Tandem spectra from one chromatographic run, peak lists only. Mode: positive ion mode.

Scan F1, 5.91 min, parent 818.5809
strong (>30%): 818.569
medium (5-30%): 184.072 339.289 365.305 801.565
weak (<5%): 629.546 760.576 783.550

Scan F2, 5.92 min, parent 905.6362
strong (>30%): 628.536
medium (5-30%): 627.533 888.568
weak (<5%): 339.288 340.291

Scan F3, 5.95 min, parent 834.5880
strong (>30%): 834.580
medium (5-30%): 184.073 649.520 733.555
weak (<5%): 262.052 563.361 647.457 732.555 734.561 776.586

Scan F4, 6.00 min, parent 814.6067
strong (>30%): 629.541 756.553
medium (5-30%): 184.071 627.533 628.537

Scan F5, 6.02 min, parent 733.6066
strong (>30%): 184.073 185.076
medium (5-30%): 125.000 731.218
weak (<5%): 86.097 184.962 496.340 497.344 550.490

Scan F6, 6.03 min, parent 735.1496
strong (>30%): 184.073 185.076
medium (5-30%): 186.077
weak (<5%): 125.000 732.208 733.552

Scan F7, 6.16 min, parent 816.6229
strong (>30%): 758.571
medium (5-30%): 184.073 816.622
weak (<5%): 627.542 631.549 733.555

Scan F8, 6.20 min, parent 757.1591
strong (>30%): 184.072
medium (5-30%): 185.076 722.476 732.547 733.552 754.542 755.538
weak (<5%): 575.492 721.489 755.146

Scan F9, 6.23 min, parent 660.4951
strong (>30%): 339.291 660.500
medium (5-30%): 311.255 322.214 519.471
weak (<5%): 237.219 265.251 350.247 462.273 462.313

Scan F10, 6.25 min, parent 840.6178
strong (>30%): 655.559 699.537 782.568
medium (5-30%): 184.074
weak (<5%): 413.306 653.534 653.562 654.542

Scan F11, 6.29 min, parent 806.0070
strong (>30%): 184.074 747.573
medium (5-30%): 623.499 747.472 748.587 784.588 785.594 786.578
weak (<5%): 747.500 786.629

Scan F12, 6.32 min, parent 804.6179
strong (>30%): 746.570 804.612
medium (5-30%): 184.073 649.517

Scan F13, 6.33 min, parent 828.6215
strong (>30%): 770.570 828.610
medium (5-30%): 184.072 600.506 643.562
weak (<5%): 629.556 741.507 741.531 785.440 810.593

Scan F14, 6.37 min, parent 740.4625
strong (>30%): 599.502
medium (5-30%): 313.274
weak (<5%): 330.279

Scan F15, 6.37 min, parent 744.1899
strong (>30%): 184.072 313.272 601.510 602.514 603.520
medium (5-30%): 185.075 549.487 575.502 599.506 600.519

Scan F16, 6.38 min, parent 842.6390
strong (>30%): 784.585
medium (5-30%): 184.073 842.636

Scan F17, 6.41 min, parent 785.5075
strong (>30%): 184.073 185.076
medium (5-30%): 125.000 783.081
weak (<5%): 86.097

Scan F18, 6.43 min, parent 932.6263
strong (>30%): 655.566
medium (5-30%): 915.603 932.622
weak (<5%): 367.321

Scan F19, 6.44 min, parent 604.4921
strong (>30%): 427.254 604.498
medium (5-30%): 247.060 334.204 569.334 569.356 587.348
weak (<5%): 283.229 288.198 553.304

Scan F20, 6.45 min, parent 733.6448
strong (>30%): 184.073
medium (5-30%): 185.077 186.077
weak (<5%): 125.000 715.601

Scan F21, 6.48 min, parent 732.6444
strong (>30%): 184.073
medium (5-30%): 185.076 714.595
weak (<5%): 124.999 730.271

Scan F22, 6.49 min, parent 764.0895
strong (>30%): 579.534 623.503
medium (5-30%): 625.533
weak (<5%): 184.067 185.077 214.085 340.282 579.589 721.495 760.590

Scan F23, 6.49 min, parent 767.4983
strong (>30%): 626.523
medium (5-30%): 339.291 340.294 625.520

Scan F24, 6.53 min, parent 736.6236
strong (>30%): 184.073 185.076 186.077
medium (5-30%): 125.000 734.223
weak (<5%): 86.098 498.347

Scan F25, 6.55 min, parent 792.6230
strong (>30%): 651.535
medium (5-30%): 184.073 607.556 734.570
weak (<5%): 365.306 605.553 606.554

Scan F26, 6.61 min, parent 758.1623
strong (>30%): 184.072
weak (<5%): 185.078 616.547 617.546 734.562

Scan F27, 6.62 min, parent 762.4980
strong (>30%): 184.072 185.075 186.076
medium (5-30%): 124.999 760.158
weak (<5%): 86.097 497.343

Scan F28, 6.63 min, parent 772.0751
strong (>30%): 184.072 760.584 761.591
medium (5-30%): 599.502 600.503 723.495 724.495 772.073
weak (<5%): 577.519 770.102

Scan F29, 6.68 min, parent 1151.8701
strong (>30%): 760.585 761.594 782.573 783.572 786.602 1151.868
medium (5-30%): 184.069 761.633 762.594 787.602

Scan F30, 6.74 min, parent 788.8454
strong (>30%): 184.072 185.075 186.077
medium (5-30%): 125.000 786.092
weak (<5%): 86.097 523.360 524.362

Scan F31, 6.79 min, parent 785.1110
strong (>30%): 184.073
medium (5-30%): 185.077
weak (<5%): 124.999 760.590 761.591 782.560 783.572

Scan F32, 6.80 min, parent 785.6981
strong (>30%): 184.073
medium (5-30%): 185.076
weak (<5%): 125.000 784.090

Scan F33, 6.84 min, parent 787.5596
strong (>30%): 184.073 185.076
medium (5-30%): 125.000 785.095
weak (<5%): 86.098 604.539

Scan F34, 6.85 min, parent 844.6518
strong (>30%): 786.603
medium (5-30%): 184.073 844.652
weak (<5%): 703.565

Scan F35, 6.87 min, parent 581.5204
strong (>30%): 310.244 311.257 312.260 546.460
medium (5-30%): 309.240 564.479
weak (<5%): 219.212 339.287 340.296 545.447

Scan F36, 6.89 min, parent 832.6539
strong (>30%): 774.599
medium (5-30%): 184.072 604.538 832.651
weak (<5%): 745.551

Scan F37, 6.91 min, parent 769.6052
strong (>30%): 628.536
medium (5-30%): 339.289 340.292 341.304 342.308 627.533
weak (<5%): 626.533 767.102

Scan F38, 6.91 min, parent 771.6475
strong (>30%): 630.544
medium (5-30%): 628.537 629.542
weak (<5%): 184.073 341.303 342.308 343.310

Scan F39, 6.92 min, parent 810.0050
strong (>30%): 184.073
weak (<5%): 124.999

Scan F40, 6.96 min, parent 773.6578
strong (>30%): 184.073 578.525 630.548 632.555
medium (5-30%): 185.076 577.513 604.538 627.529 629.544 631.549

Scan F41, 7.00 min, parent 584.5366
strong (>30%): 312.262 313.265 549.480
medium (5-30%): 284.231 285.235 311.258 339.288 340.294 341.296 567.493

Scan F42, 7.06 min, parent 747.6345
strong (>30%): 184.073 606.548
medium (5-30%): 604.537 605.541
weak (<5%): 185.075

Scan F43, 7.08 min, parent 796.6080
strong (>30%): 655.559
medium (5-30%): 184.074 653.553 654.549
weak (<5%): 762.596

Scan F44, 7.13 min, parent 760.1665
strong (>30%): 184.073
medium (5-30%): 185.075 618.555 619.549
weak (<5%): 124.999

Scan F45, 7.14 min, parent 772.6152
strong (>30%): 631.557
medium (5-30%): 629.547 630.554
weak (<5%): 184.073

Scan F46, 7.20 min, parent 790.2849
strong (>30%): 184.073 185.076
medium (5-30%): 125.000 186.077 788.099
weak (<5%): 86.098

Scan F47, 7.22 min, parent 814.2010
strong (>30%): 184.073
medium (5-30%): 185.076 812.030
weak (<5%): 124.999 629.550

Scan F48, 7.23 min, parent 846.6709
strong (>30%): 788.615
medium (5-30%): 184.072 705.580 846.663

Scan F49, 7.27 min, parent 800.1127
strong (>30%): 184.073 339.290 603.535
medium (5-30%): 313.274 365.304 621.546 658.576 659.581 788.616 789.622

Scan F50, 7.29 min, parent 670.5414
strong (>30%): 325.275 670.539
medium (5-30%): 293.227 311.239 385.274 653.505 653.526
weak (<5%): 635.493 635.511 635.530

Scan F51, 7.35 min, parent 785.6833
strong (>30%): 184.073 644.572
weak (<5%): 125.000 630.551 643.562 767.636

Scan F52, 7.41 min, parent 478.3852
strong (>30%): 88.111 478.382

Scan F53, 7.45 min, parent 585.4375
strong (>30%): 285.242 311.258 312.262 313.274 314.277 340.293 550.490
medium (5-30%): 286.246 339.290 568.502

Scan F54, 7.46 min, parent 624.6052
strong (>30%): 353.269 547.471 589.510 624.599
medium (5-30%): 59.063 325.237 326.278 327.281 339.286 381.300

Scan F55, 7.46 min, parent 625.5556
strong (>30%): 59.063 353.267 354.273 548.473
medium (5-30%): 325.238 326.239 381.299 382.305 590.508 608.510

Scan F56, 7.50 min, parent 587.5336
strong (>30%): 314.274 315.280 552.498 587.529
medium (5-30%): 311.259 312.263 313.267 316.282 551.493 570.508

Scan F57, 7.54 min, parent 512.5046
strong (>30%): 512.503
medium (5-30%): 256.263 283.263
weak (<5%): 274.272 309.279 310.283 311.299 372.313 495.406

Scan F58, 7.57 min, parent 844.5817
strong (>30%): 659.594 682.637
medium (5-30%): 184.073 646.610 664.626 703.561 703.586 785.549 786.605 801.537

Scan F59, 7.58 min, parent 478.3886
strong (>30%): 88.113 478.392
medium (5-30%): 396.415
weak (<5%): 167.992 443.243

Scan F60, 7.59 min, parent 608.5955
strong (>30%): 339.288 440.207 496.268 552.331 573.489
medium (5-30%): 309.243 384.146 439.204 495.268 591.514

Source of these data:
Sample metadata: run type: pooled QC; method: positive mode QTOF lipidomics
Data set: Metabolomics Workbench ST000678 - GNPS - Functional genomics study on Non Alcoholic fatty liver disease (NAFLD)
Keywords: Metabolomics Workbench, ST000678, MS analysis
